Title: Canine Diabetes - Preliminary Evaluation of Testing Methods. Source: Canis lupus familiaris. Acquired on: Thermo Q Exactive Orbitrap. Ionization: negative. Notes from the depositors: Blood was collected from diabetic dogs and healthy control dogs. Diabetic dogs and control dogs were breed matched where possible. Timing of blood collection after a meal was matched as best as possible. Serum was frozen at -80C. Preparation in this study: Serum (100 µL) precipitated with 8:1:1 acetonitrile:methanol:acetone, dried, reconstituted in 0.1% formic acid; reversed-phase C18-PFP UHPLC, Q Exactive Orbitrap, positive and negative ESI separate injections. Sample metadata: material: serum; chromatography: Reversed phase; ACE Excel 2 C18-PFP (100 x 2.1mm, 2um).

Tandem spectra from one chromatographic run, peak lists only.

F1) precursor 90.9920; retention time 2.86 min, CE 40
60.992:86 61.996:60 62.997:100 69.969:11 72.993:17 85.893:10 90.992:96

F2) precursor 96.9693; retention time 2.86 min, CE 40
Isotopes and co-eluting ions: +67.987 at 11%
78.959:100 79.957:3 96.969:17

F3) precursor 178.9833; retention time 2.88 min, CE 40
59.013:11 60.992:28 71.013:5 88.988:100 90.998:9 96.989:6 134.968:13 134.988:8

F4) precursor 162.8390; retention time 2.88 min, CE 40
59.013:4 72.993:6 91.041:3 100.988:4 118.993:21 137.982:3 162.839:100

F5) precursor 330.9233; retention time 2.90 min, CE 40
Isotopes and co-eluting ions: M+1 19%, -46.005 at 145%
59.897:43 88.988:62 144.946:100 147.040:48

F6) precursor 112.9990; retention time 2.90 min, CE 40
68.995:100

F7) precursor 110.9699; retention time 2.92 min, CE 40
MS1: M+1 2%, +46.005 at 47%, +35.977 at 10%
93.578:100 101.787:88 110.970:95

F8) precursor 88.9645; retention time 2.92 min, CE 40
60.992:100

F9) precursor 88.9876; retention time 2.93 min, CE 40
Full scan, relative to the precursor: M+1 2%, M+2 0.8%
60.992:100 88.988:65

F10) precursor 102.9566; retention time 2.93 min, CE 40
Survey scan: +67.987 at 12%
57.034:21 59.013:100 73.029:6 74.961:5

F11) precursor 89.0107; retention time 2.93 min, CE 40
60.992:100

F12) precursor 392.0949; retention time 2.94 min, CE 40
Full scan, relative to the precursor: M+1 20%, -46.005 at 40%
88.988:98 148.097:47 187.216:47 248.206:45 302.102:100
